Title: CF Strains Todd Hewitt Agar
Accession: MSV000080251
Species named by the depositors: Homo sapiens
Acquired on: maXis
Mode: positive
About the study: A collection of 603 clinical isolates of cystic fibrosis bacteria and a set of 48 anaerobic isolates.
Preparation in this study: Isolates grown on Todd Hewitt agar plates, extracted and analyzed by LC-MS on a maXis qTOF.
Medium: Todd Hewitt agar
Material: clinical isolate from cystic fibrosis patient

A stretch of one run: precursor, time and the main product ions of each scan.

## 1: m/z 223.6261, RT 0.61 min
dominant (>40%) at m/z 125.072 154.074 209.128.
intermediate (10-40%) at m/z 84.083 112.076 181.132.
minor (<10%) at m/z 54.047 95.048 113.099 124.065 133.050 147.116 163.124 179.062.

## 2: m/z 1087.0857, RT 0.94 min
dominant (>40%) at m/z 922.009.
intermediate (10-40%) at m/z 120.080 166.087 923.013.
minor (<10%) at m/z 325.148 355.155 359.140 430.178 921.067 924.019.

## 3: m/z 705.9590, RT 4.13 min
dominant (>40%) at m/z 705.956.
intermediate (10-40%) at m/z 114.034 229.040 341.013 427.999 440.033 441.035 588.052.
minor (<10%) at m/z 226.006 244.011 597.984 598.471 696.955 703.022.

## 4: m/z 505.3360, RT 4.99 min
dominant (>40%) at m/z 505.334.
intermediate (10-40%) at m/z 49.029 112.110 115.084 131.003 131.051 145.047 152.080 266.175 325.143 338.995 360.854 413.278 503.320.

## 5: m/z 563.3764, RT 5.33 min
dominant (>40%) at m/z 563.374.
intermediate (10-40%) at m/z 78.974 136.075 181.103 354.149 363.946 368.919 372.441 376.908 379.103 383.314 433.161 458.345 536.456.

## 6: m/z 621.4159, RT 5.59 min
dominant (>40%) at m/z 621.415.
intermediate (10-40%) at m/z 115.046 158.964 172.975 198.906 215.136 257.168 300.029 317.117 353.098 445.183 475.986 489.007 506.122.

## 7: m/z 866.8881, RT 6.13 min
dominant (>40%) at m/z 453.166.
intermediate (10-40%) at m/z 454.174 455.166.
minor (<10%) at m/z 112.078 151.008 193.043 313.358 354.859 409.194 437.192 453.241 511.449 516.953 596.800.

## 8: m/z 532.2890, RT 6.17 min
dominant (>40%) at m/z 437.192 438.193.
intermediate (10-40%) at m/z 118.086 121.937 242.195 297.867 439.195 440.199.
minor (<10%) at m/z 105.065 119.083 120.091 219.124 240.118 375.134.

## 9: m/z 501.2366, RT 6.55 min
dominant (>40%) at m/z 317.143 335.152 353.164 409.190.
intermediate (10-40%) at m/z 105.069 166.998 205.056 277.286 335.192 337.141 354.168 358.162 361.088 410.189.

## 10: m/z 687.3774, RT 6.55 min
dominant (>40%) at m/z 409.187 410.191.
intermediate (10-40%) at m/z 225.103 230.151 318.148 335.151 336.160 353.152 407.174 411.195 549.523 596.333 617.317 670.061.

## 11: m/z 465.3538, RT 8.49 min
dominant (>40%) at m/z 368.349 465.353.
intermediate (10-40%) at m/z 102.091 184.889 311.293 328.319 353.233.
minor (<10%) at m/z 93.074 123.116 224.888 308.161 341.235 369.351 457.778.

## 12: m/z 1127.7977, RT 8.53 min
dominant (>40%) at m/z 465.354.
intermediate (10-40%) at m/z 466.358 467.354.
minor (<10%) at m/z 158.967 180.905 319.160 430.360 460.249 468.446 489.240 546.308 679.420 800.382 1052.734.
